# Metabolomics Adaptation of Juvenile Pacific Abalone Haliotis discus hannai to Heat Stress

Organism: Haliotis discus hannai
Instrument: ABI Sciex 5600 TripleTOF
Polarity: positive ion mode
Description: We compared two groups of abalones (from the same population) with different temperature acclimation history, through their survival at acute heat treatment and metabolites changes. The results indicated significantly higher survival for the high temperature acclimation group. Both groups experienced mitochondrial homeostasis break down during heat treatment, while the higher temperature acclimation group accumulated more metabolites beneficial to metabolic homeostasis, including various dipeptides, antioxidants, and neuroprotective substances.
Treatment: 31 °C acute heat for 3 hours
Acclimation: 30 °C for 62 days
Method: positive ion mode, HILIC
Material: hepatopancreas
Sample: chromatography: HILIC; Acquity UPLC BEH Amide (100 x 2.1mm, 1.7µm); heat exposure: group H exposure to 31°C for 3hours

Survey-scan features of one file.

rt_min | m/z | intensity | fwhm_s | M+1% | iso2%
6.98 | 423.689 | 2.6e3 | 3 | - | -
7.00 | 662.251 | 6.0e3 | 4 | 35 | -
7.00 | 326.154 | 4.7e3 | 6 | 21 | -
7.00 | 156.075 | 4.3e3 | 45 | - | -
7.00 | 687.193 | 4.0e3 | 10 | - | -
7.00 | 254.634 | 2.5e3 | 6 | - | -
7.01 | 422.175 | 1.5e4 | 4 | 21 | -
7.01 | 627.262 | 1.4e4 | 5 | 67 | -
7.01 | 567.248 | 6.0e3 | 6 | - | -
7.01 | 682.238 | 4.1e3 | 13 | 33 | -
7.01 | 255.132 | 2.6e3 | 4 | - | -
7.02 | 624.781 | 2.2e4 | 3 | 68 | -
7.02 | 908.369 | 1.5e4 | 3 | 42 | 13
7.02 | 638.249 | 1.1e4 | 6 | 61 | -
7.02 | 420.161 | 1.0e4 | 4 | 17 | -
7.02 | 433.076 | 8.6e3 | 9 | - | -
7.02 | 611.238 | 6.4e3 | 3 | - | -
7.02 | 450.151 | 5.6e3 | 3 | - | -
7.02 | 273.118 | 4.2e3 | 8 | - | -
7.02 | 713.308 | 3.7e3 | 3 | - | -
7.02 | 627.106 | 3.2e3 | 3 | - | -
7.02 | 722.270 | 3.1e3 | 5 | - | -
7.02 | 570.249 | 2.9e3 | 2 | - | -
7.04 | 824.338 | 1.8e4 | 3 | 34 | -
7.04 | 496.157 | 3.8e3 | 5 | 30 | -
7.04 | 290.144 | 2.9e3 | 5 | - | -
7.05 | 1103.938 | 1.3e4 | 4 | 66 | -
7.05 | 1103.688 | 9.2e3 | 4 | 110 | -
7.05 | 657.846 | 7.2e3 | 6 | 73 | -
7.05 | 699.290 | 5.5e3 | 4 | - | -
7.05 | 1103.436 | 4.6e3 | 3 | - | -
7.05 | 783.387 | 4.2e3 | 3 | - | -
7.05 | 223.043 | 3.5e3 | 3 | - | -
7.05 | 714.236 | 2.5e3 | 3 | - | -
7.06 | 988.355 | 2.0e4 | 5 | 40 | 12
7.06 | 325.042 | 1.9e4 | 6 | 10 | -
7.06 | 235.164 | 1.7e4 | 6 | 16 | -
7.06 | 337.140 | 9.9e3 | 6 | 17 | -
7.06 | 636.118 | 4.6e3 | 4 | - | -
7.06 | 112.049 | 4.1e3 | 6 | - | -
7.06 | 532.240 | 3.1e3 | 6 | - | -
7.06 | 213.014 | 2.9e3 | 6 | - | -
7.06 | 480.182 | 2.6e3 | 6 | - | -
7.06 | 556.233 | 2.5e3 | 3 | - | -
7.08 | 204.085 | 2.3e4 | 6 | - | -
7.08 | 546.200 | 1.8e4 | 6 | 24 | 14
7.08 | 138.054 | 1.3e4 | 5 | - | -
7.08 | 186.075 | 1.1e4 | 6 | - | -
7.08 | 324.044 | 8.3e3 | 6 | - | -
7.08 | 168.064 | 5.9e3 | 6 | - | -
7.08 | 384.149 | 5.6e3 | 7 | - | -
7.08 | 584.157 | 5.1e3 | 5 | 30 | -
7.08 | 487.203 | 4.7e3 | 6 | 32 | -
7.08 | 563.227 | 4.2e3 | 6 | 32 | -
7.08 | 144.064 | 3.9e3 | 9 | - | -
7.08 | 426.151 | 3.6e3 | 5 | - | -
7.08 | 384.770 | 3.4e3 | 6 | - | -
7.08 | 424.107 | 3.1e3 | 10 | - | -
7.08 | 345.069 | 2.5e3 | 7 | - | -
7.09 | 526.223 | 4.4e3 | 4 | - | -
7.09 | 222.096 | 3.1e3 | 7 | - | -
7.09 | 769.332 | 2.9e3 | 4 | 60 | -
7.10 | 334.076 | 1.4e4 | 4 | - | -
7.10 | 374.068 | 1.0e4 | 6 | - | -
7.10 | 247.092 | 4.4e3 | 7 | - | -
7.10 | 316.065 | 3.4e3 | 4 | - | -
7.10 | 650.285 | 3.2e3 | 5 | - | -
7.10 | 330.176 | 3.2e3 | 3 | - | -
7.12 | 458.057 | 1.9e4 | 4 | - | -
7.12 | 695.342 | 1.3e4 | 3 | 31 | -
7.12 | 550.125 | 7.8e3 | 6 | 22 | -
7.12 | 646.258 | 4.9e3 | 6 | 34 | -
7.12 | 528.191 | 3.0e3 | 10 | 32 | -
7.12 | 110.070 | 3.0e3 | 22 | - | -
7.13 | 650.839 | 2.5e4 | 5 | 69 | -
7.13 | 462.122 | 6.9e3 | 6 | 26 | -
7.13 | 661.811 | 4.6e3 | 3 | 55 | -
7.13 | 646.253 | 4.4e3 | 8 | 37 | -
7.13 | 1171.868 | 3.8e3 | 3 | - | -
7.13 | 1172.162 | 3.2e3 | 3 | - | -
7.13 | 677.307 | 3.1e3 | 4 | 36 | -
7.13 | 1172.012 | 3.0e3 | 4 | - | -
7.13 | 670.229 | 2.7e3 | 5 | - | -
7.14 | 317.049 | 1.4e4 | 4 | - | -
7.14 | 391.025 | 1.2e4 | 4 | - | -
7.14 | 113.022 | 5.9e3 | 3 | - | -
7.14 | 398.128 | 5.7e3 | 3 | - | -
7.14 | 299.039 | 5.1e3 | 3 | - | -
7.14 | 803.861 | 5.1e3 | 3 | 84 | -
7.14 | 159.030 | 4.1e3 | 14 | - | -
7.14 | 452.138 | 3.8e3 | 3 | - | -
7.14 | 589.247 | 3.7e3 | 4 | - | -
7.14 | 141.017 | 3.1e3 | 4 | - | -
7.16 | 327.130 | 1.4e4 | 4 | - | -
7.16 | 737.279 | 4.2e3 | 5 | 36 | -
7.16 | 795.865 | 2.8e3 | 3 | 65 | -
7.17 | 437.174 | 3.6e3 | 9 | - | -
7.17 | 925.348 | 3.0e3 | 5 | 51 | -
7.17 | 137.045 | 2.8e3 | 8 | - | -
7.17 | 472.172 | 2.7e3 | 8 | - | -
